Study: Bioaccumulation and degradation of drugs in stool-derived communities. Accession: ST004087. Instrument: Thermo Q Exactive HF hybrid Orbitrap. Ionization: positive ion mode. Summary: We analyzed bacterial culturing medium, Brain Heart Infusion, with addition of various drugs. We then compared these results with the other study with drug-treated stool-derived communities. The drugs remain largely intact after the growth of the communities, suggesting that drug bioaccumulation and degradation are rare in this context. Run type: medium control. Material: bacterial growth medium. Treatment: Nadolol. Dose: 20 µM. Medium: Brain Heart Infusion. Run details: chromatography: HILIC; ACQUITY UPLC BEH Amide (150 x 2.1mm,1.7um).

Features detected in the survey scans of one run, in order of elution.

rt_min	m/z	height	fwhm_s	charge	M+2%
2.74	516.2666	1.0e6	3	-	-
2.74	393.2499	8.9e5	3	-	-
2.74	284.1219	8.0e5	3	-	-
2.74	430.3023	7.5e5	11	-	-
2.74	338.1348	7.5e5	2	-	-
2.74	234.1237	5.1e5	2	-	-
2.74	91.8030	3.6e5	2	-	-
2.74	567.2755	3.4e5	2	-	-
2.75	266.1863	4.0e6	2	1	-
2.75	310.1398	3.1e6	2	1	-
2.75	595.3198	1.9e6	2	1	-
2.75	157.0972	1.8e6	2	-	-
2.75	478.2301	1.4e6	2	-	-
2.75	129.1023	1.2e6	2	-	-
2.75	316.1504	1.1e6	3	-	-
2.75	275.1352	1.1e6	2	-	-
2.75	474.3289	8.0e5	2	-	-
2.75	654.8627	7.3e5	2	-	-
2.75	64.7019	7.1e5	2	-	-
2.75	295.2494	6.9e5	2	-	-
2.75	386.2032	6.3e5	3	-	-
2.75	476.2621	5.5e5	2	-	-
2.75	288.1667	4.7e5	2	-	-
2.75	496.7618	4.6e5	2	-	-
2.75	64.7029	4.0e5	2	-	-
2.75	592.3091	4.0e5	2	-	-
2.76	573.3145	2.5e6	2	1	-
2.76	231.1107	2.0e6	2	-	-
2.76	263.1139	1.4e6	2	-	-
2.76	416.2867	1.4e6	6	-	-
2.76	543.2770	1.3e6	2	1	-
2.76	179.1284	1.2e6	3	-	-
2.76	459.2199	1.1e6	2	-	-
2.76	328.1978	9.7e5	2	-	-
2.76	375.2388	9.7e5	2	-	-
2.76	218.1137	7.3e5	6	-	-
2.76	265.1296	6.7e5	2	-	-
2.76	322.1433	6.7e5	2	-	-
2.76	279.1452	6.2e5	2	-	-
2.76	242.1249	5.5e5	2	-	-
2.76	674.2986	5.4e5	2	-	-
2.76	182.9852	5.1e5	6	-	-
2.76	557.2931	4.5e5	5	-	-
2.76	302.1458	4.1e5	2	-	-
2.76	661.2857	3.7e5	2	-	-
2.76	336.2281	4.5e6	2	1	-
2.76	359.2652	4.5e6	3	1	-
2.76	142.0975	3.6e6	2	-	-
2.76	437.2509	3.5e6	5	1	-
2.76	345.2497	3.1e6	2	-	-
2.76	360.1499	2.7e6	2	-	-
2.76	357.2496	2.1e6	4	1	-
2.76	422.2495	2.1e6	3	-	-
2.76	557.3657	1.8e6	3	1	-
2.76	446.2246	1.3e6	3	-	-
2.76	361.2083	1.2e6	10	-	-
2.76	659.3359	9.7e5	2	-	-
2.76	562.2720	9.4e5	2	-	-
2.76	385.2559	8.4e5	4	-	-
2.76	601.3190	5.3e5	2	-	-
2.76	490.2511	4.6e5	5	-	-
2.76	363.1872	4.6e5	3	-	-
2.76	326.1345	4.5e5	2	-	-
2.76	484.2667	4.4e5	4	-	-
2.76	484.2403	3.7e5	2	-	-
2.76	123.0554	3.5e5	7	-	-
2.77	375.1880	3.3e6	5	-	-
2.77	253.0933	3.1e6	2	-	-
2.77	368.2297	3.0e6	2	-	-
2.77	233.1497	2.2e6	2	-	-
2.77	383.2039	1.9e6	2	-	-
2.77	687.3323	1.9e6	2	2	-
2.77	653.3619	1.9e6	2	-	-
2.77	357.1882	1.5e6	2	-	-
2.77	287.1171	1.3e6	2	-	-
2.77	304.1614	1.3e6	2	-	-
2.77	499.2585	1.1e6	3	2	-
2.77	432.2081	1.1e6	2	-	-
2.77	638.4237	6.4e5	4	-	-
2.77	253.1294	6.2e5	4	-	-
2.77	647.3242	5.4e5	2	-	-
2.77	377.1749	5.2e5	4	-	-
2.77	274.1763	4.9e5	3	-	-
2.77	174.0955	4.0e5	2	-	-
2.78	149.0267	4.2e6	2	-	-
2.78	374.6886	4.0e6	3	1	-
2.78	364.1615	2.3e6	2	-	-
2.78	722.3175	1.4e6	3	1	-
2.78	188.0351	1.2e6	2	-	-
2.78	303.1452	1.1e6	2	-	-
2.78	180.0866	9.7e5	2	-	-
2.78	170.1652	8.4e5	2	-	-
2.78	334.1438	7.9e5	3	-	-
2.78	75.0268	6.7e5	2	-	-
2.78	409.1817	5.6e5	4	-	-
2.78	214.1186	4.3e5	2	-	-
2.78	655.3631	4.2e5	3	-	-
2.78	371.1927	3.5e5	5	-	-
2.78	230.1862	4.5e6	2	1	-
2.78	340.1979	3.5e6	3	1	-
2.78	231.0976	2.1e6	2	-	-
2.78	274.0919	2.1e6	3	-	-
2.78	345.1768	1.7e6	2	-	-
2.78	328.6938	1.7e6	2	2	-
2.78	502.2509	1.4e6	3	-	-
2.78	361.1980	1.4e6	3	-	-
2.78	265.0850	1.3e6	3	-	-
2.78	487.2166	1.2e6	2	-	-
2.78	423.2602	1.1e6	3	-	-
2.78	408.1976	7.7e5	5	-	-
2.78	454.1932	5.7e5	2	-	-
2.78	368.1458	5.0e5	2	-	-
2.78	424.2193	4.4e5	3	-	-
2.78	502.2164	4.4e5	2	-	-
2.79	656.3802	3.1e6	2	1	-
2.79	389.2032	2.9e6	2	-	-
2.79	125.0002	2.6e6	2	-	-
2.79	263.1063	2.4e6	3	-	-
2.79	519.2290	2.3e6	2	-	-
2.79	256.9526	1.6e6	2	-	-
2.79	198.1238	1.5e6	2	-	-
2.79	64.7777	1.4e6	2	-	-
2.79	693.2488	1.1e6	2	-	-
2.79	316.1630	9.0e5	2	-	-
2.79	327.1664	8.5e5	4	-	-
2.79	333.1658	8.0e5	3	-	-
2.79	433.1930	7.7e5	5	-	-
2.79	105.1106	7.7e5	2	-	-
2.79	136.0617	5.5e5	4	-	-
2.79	125.0711	4.9e5	23	-	-
2.79	476.2355	4.6e5	3	-	-
2.79	411.2347	4.3e5	3	-	-
2.80	184.0733	4.5e6	2	-	-
2.80	545.3079	2.4e6	2	1	-
2.80	477.2196	2.3e6	2	-	-
2.80	551.2851	1.9e6	1	-	-
2.80	259.2754	1.5e6	2	-	-
2.80	64.7787	9.7e5	2	-	-
2.80	302.5218	9.5e5	2	-	-
2.80	650.3677	9.0e5	2	2	-
2.80	98.9847	8.6e5	2	-	-
2.80	502.3229	5.6e5	3	-	-
2.80	101.0713	5.3e5	2	-	-
2.80	430.2775	4.7e5	5	-	-
2.80	71.0740	4.0e5	1	-	-
2.80	109.0690	3.6e6	2	-	-
2.80	259.1074	3.4e6	3	-	-
2.80	252.1709	2.0e6	3	-	-
2.80	329.1822	1.9e6	3	-	-
2.80	573.2878	1.1e6	2	-	-
2.80	289.1507	1.1e6	4	-	-
2.80	440.2252	9.9e5	2	-	-
2.80	467.2616	8.4e5	3	-	-
2.80	442.2774	5.8e5	7	-	-
2.80	394.1281	5.6e5	2	-	-
2.80	586.2847	5.1e5	1	-	-
2.80	107.0474	4.6e5	2	-	-
2.80	604.3559	4.2e5	2	-	-
2.80	532.2609	3.5e5	3	-	-
2.81	333.1920	2.9e6	2	-	-
2.81	83.0608	1.8e6	3	-	-
2.81	325.0432	1.7e6	2	-	-
2.81	227.1028	1.3e6	3	-	-
2.81	192.0867	1.2e6	4	-	-
2.81	608.2954	1.1e6	2	-	-
2.81	239.1391	1.0e6	3	-	-
2.81	780.4973	9.3e5	3	-	-
2.81	61.0317	8.6e5	2	-	-
2.81	292.1502	8.5e5	4	-	-
2.81	360.2435	7.8e5	5	-	-
2.81	460.3131	7.4e5	6	-	-
2.81	342.0699	7.2e5	3	-	-
2.81	423.2354	6.5e5	7	-	-
2.81	61.0326	5.9e5	2	-	-
2.81	63.2034	5.5e5	3	-	-
2.81	303.1549	5.4e5	2	-	-
2.81	248.1131	5.3e5	6	-	-
2.81	366.7293	5.2e5	2	-	-
2.81	456.2930	5.2e5	5	-	-
2.81	388.2188	5.1e5	3	-	-
2.81	449.2243	4.5e5	4	-	-
2.81	61.0402	3.8e5	9	-	-
2.82	79.0217	4.4e6	5	-	-
2.82	319.1401	2.8e6	2	-	-
2.82	362.1558	2.7e6	2	-	-
2.82	588.2987	2.1e6	2	-	-
2.82	274.1397	1.5e6	6	-	-
2.82	390.1980	1.4e6	1	-	-
2.82	606.2617	1.2e6	2	-	-
2.82	531.2777	9.9e5	2	-	-
2.82	98.0240	9.3e5	2	-	-
2.82	226.1550	8.7e5	3	-	-
2.82	65.0485	8.0e5	3	-	-
2.82	70.0293	7.9e5	2	-	-
2.82	74.0242	6.8e5	1	-	-
2.82	245.1262	6.8e5	2	-	-
2.82	239.1503	6.7e5	3	-	-
2.82	504.2300	6.4e5	2	-	-
2.82	72.0499	6.2e5	5	-	-
2.82	72.0511	6.1e5	4	-	-
2.82	297.1078	5.7e5	2	-	-
2.82	346.1610	5.5e5	3	-	-
2.82	89.0601	4.8e5	25	-	-
2.82	63.2043	4.1e5	2	-	-
2.82	142.2074	3.4e5	1	-	-
2.82	631.3231	4.6e6	2	1	-
2.82	116.0344	4.4e6	2	-	-
2.82	385.1290	3.2e6	2	-	-
2.82	302.1348	1.9e6	2	-	-
2.82	199.0826	1.5e6	1	-	-
2.82	436.2403	1.4e6	2	-	-
2.82	134.0579	9.6e5	2	-	-
2.82	387.1988	9.2e5	2	-	-
2.82	299.1005	9.0e5	1	-	-
2.82	155.0428	8.6e5	1	-	-
2.82	599.8568	7.9e5	2	-	-
2.82	377.2031	7.6e5	1	-	-
2.82	65.0495	6.5e5	3	-	-
2.82	150.0761	6.5e5	2	-	-
2.82	486.2328	6.4e5	2	-	-
2.82	427.2299	5.5e5	4	-	-
2.82	377.2218	4.0e5	2	-	-
2.82	332.2184	3.5e5	3	-	-
2.83	359.2403	4.1e6	4	-	-
2.83	389.2507	2.9e6	3	1	-
2.83	151.0793	2.7e6	2	-	-
2.83	201.0870	2.7e6	2	-	-
2.83	343.1728	1.9e6	2	-	-
2.83	275.1252	1.9e6	3	-	-
2.83	620.2772	1.8e6	2	1	-
2.83	453.2458	1.6e6	3	-	-
2.83	149.0576	1.3e6	2	-	-
2.83	189.0871	1.2e6	2	-	-
2.83	131.0340	8.8e5	2	-	-
2.83	370.2085	8.4e5	6	-	-
2.83	186.1238	8.3e5	2	-	-
2.83	85.0289	7.5e5	2	-	-
2.83	171.0765	6.8e5	2	-	-
2.83	483.2564	6.4e5	3	-	-
2.83	509.2723	5.7e5	2	-	-
2.83	458.2975	5.5e5	4	-	-
2.83	343.1614	5.5e5	2	-	-
2.83	148.5664	5.0e5	2	-	-
2.83	352.1977	4.8e5	2	-	-
2.83	188.1758	4.5e6	2	-	-
2.83	301.1507	3.3e6	2	-	-
2.83	238.1550	3.3e6	2	-	-
2.83	566.2934	2.6e6	2	1	-
2.83	282.1183	2.5e6	4	1	-
2.83	283.6504	2.3e6	2	-	-
2.83	678.3205	2.2e6	2	1	-
2.83	428.2868	1.5e6	3	1	-
2.83	419.1774	1.3e6	2	-	-
2.83	402.2716	1.3e6	3	-	-
2.83	248.1244	1.3e6	3	-	-
2.83	393.2245	1.2e6	2	-	-
2.83	391.1823	8.5e5	5	-	-
2.83	412.2191	6.5e5	4	-	-
2.83	545.2565	6.2e5	2	-	-
2.83	417.1983	6.0e5	4	-	-
2.83	442.3026	5.0e5	2	-	-
2.83	114.0664	3.4e5	3	-	-
2.84	203.1392	4.6e6	2	-	-
2.84	204.0980	2.8e6	2	-	-
2.84	458.2244	2.4e6	3	1	-
2.84	131.1292	2.2e6	2	-	-
2.84	415.1936	1.7e6	2	1	-
2.84	198.0527	1.6e6	2	-	-
2.84	364.1537	1.5e6	2	-	-
2.84	373.2558	1.5e6	3	-	-
2.84	379.2087	1.4e6	3	-	-
2.84	447.2275	1.4e6	3	-	-
2.84	359.1923	1.0e6	2	-	-
2.84	365.2183	9.7e5	4	-	-
2.84	371.2404	9.5e5	3	-	-
2.84	312.1668	9.0e5	2	-	-
2.84	218.1865	8.5e5	2	-	-
2.84	354.2138	8.5e5	2	-	-
2.84	178.0903	8.4e5	4	-	-
2.84	228.1708	6.3e5	3	-	-
2.84	488.3077	6.1e5	6	-	-
2.84	272.1242	4.7e5	3	-	-
2.84	62.0606	3.5e5	2	-	-
2.84	324.6624	3.5e5	2	-	-
2.85	326.1824	4.4e6	3	1	-
2.85	212.1394	1.8e6	2	-	-
2.85	408.2346	1.3e6	2	-	-
2.85	374.2037	5.2e5	4	-	-
2.85	254.1501	5.2e5	3	-	-
2.85	99.3035	5.1e5	2	-	-
2.85	360.2241	4.8e5	3	-	-
2.85	264.1081	4.7e5	4	-	-
2.85	395.7448	4.5e5	2	-	-
2.85	422.2398	4.3e5	2	-	-
2.85	99.3055	4.1e5	2	-	-
2.85	287.1715	3.5e5	3	-	-
2.85	170.0924	4.3e6	2	-	-
2.85	644.3072	3.8e6	2	1	-
2.85	454.3027	3.2e6	3	1	-
2.85	274.2125	3.0e6	2	1	-
2.85	341.2183	2.8e6	3	1	-
2.85	723.3648	2.7e6	2	3	-
2.85	713.4195	2.6e6	2	1	-
2.85	315.1662	1.9e6	2	-	-
2.85	511.2504	1.7e6	3	-	-
2.85	227.6549	1.7e6	3	-	-
2.85	343.2342	1.5e6	4	-	-
2.85	213.1710	1.5e6	2	-	-
2.85	211.1078	1.4e6	2	-	-
2.85	137.6100	1.0e6	2	-	-
2.85	533.2677	9.0e5	2	2	-
2.85	131.3327	6.9e5	3	-	-
2.85	434.2245	6.0e5	3	-	-
2.85	260.1609	4.3e5	3	-	-
2.85	332.1456	3.7e5	4	-	-
2.86	334.1609	4.7e6	2	1	-
2.86	290.1347	4.0e6	2	1	-
2.86	252.1078	3.9e6	5	1	-
2.86	463.2037	2.1e6	3	1	32
2.86	387.1874	1.9e6	2	-	-
2.86	502.2988	1.5e6	3	-	-
2.86	519.2933	1.3e6	2	1	-
2.86	351.2029	1.1e6	4	-	-
2.86	428.2140	1.0e6	4	-	-
2.86	319.1501	9.8e5	2	-	-
2.86	679.6842	9.2e5	2	3	-
2.86	385.2196	7.4e5	2	-	-
2.86	649.8636	7.2e5	5	-	-
2.86	164.1289	6.8e5	2	-	-
2.86	157.1335	6.6e5	2	-	-
2.86	757.3750	5.6e5	3	-	-
2.86	507.2689	5.2e5	2	-	-
2.86	529.3347	5.2e5	3	-	-
2.86	251.6529	5.0e5	2	-	-
2.86	131.3358	4.9e5	3	-	-
2.86	173.0210	4.3e5	2	-	-
2.86	451.2301	4.0e5	4	-	-
2.86	474.2919	4.0e5	5	-	-
2.86	473.3086	4.0e5	3	-	-
2.86	506.2458	3.3e5	2	-	-
2.87	443.2181	2.0e6	3	2	-
2.87	234.0973	2.0e6	5	-	-
2.87	442.7478	1.8e6	3	2	-
2.87	348.0705	1.7e6	2	-	-
2.87	450.2572	1.2e6	3	-	-
2.87	278.1349	1.2e6	4	-	-
2.87	358.1719	9.8e5	3	-	-
2.87	288.2279	8.9e5	2	-	-
2.87	287.1171	8.5e5	2	-	-
2.87	409.2440	7.6e5	2	-	-
2.87	214.6344	6.4e5	2	-	-
2.87	669.3570	5.9e5	2	-	-
2.87	372.1881	5.7e5	7	-	-
2.87	373.1834	4.8e5	3	-	-
2.87	268.1655	4.4e5	3	-	-
2.87	416.2139	2.5e6	3	1	-
2.87	428.2618	2.4e6	2	-	-
2.87	600.2986	2.4e6	2	1	-
2.87	724.3151	1.3e6	2	1	-
2.87	365.1054	1.3e6	2	-	-
2.87	409.2200	9.4e5	4	-	-
2.87	403.1825	9.2e5	3	-	-
2.87	559.2725	8.8e5	3	1	-
2.87	300.1666	8.7e5	2	-	-
2.87	381.2133	8.1e5	3	-	-
2.87	318.1298	7.3e5	5	-	-
2.87	325.1131	6.8e5	2	-	-
2.87	352.7267	6.4e5	2	-	-
2.87	596.3768	4.9e5	3	-	-
2.87	488.2833	4.8e5	4	-	-
2.87	103.1233	3.8e5	2	-	-
2.88	405.1982	3.8e6	3	1	10
2.88	414.2712	3.6e6	2	1	-
2.88	661.3309	3.5e6	2	3	-
2.88	375.2354	3.2e6	3	1	-
2.88	373.2446	2.9e6	3	-	-
2.88	294.1673	2.4e6	2	-	-
2.88	418.2660	1.8e6	3	1	-
2.88	187.1259	1.7e6	3	-	-
2.88	398.2038	1.6e6	2	1	-
2.88	384.1879	1.1e6	4	-	-
2.88	617.6506	1.0e6	3	3	-
2.88	267.1011	9.9e5	2	-	-
2.88	626.3876	9.5e5	2	-	-
2.88	174.1601	7.6e5	3	-	-
2.88	485.2354	7.4e5	4	-	-
2.88	421.1926	5.2e5	4	-	-
2.88	432.2820	5.1e5	3	-	-
2.88	318.2027	4.6e5	3	-	-
2.89	369.2498	4.3e6	2	1	-
2.89	357.2497	4.3e6	2	1	-
2.89	179.1284	3.8e6	2	2	-
2.89	375.2237	3.4e6	7	-	-
2.89	185.1285	3.3e6	3	2	-
2.89	443.7428	3.3e6	2	2	-
2.89	400.2555	1.8e6	2	-	-
2.89	111.5591	1.4e6	2	-	-
2.89	198.0874	1.3e6	3	-	-
2.89	425.7245	1.1e6	2	2	-
2.89	589.2824	1.1e6	2	-	-
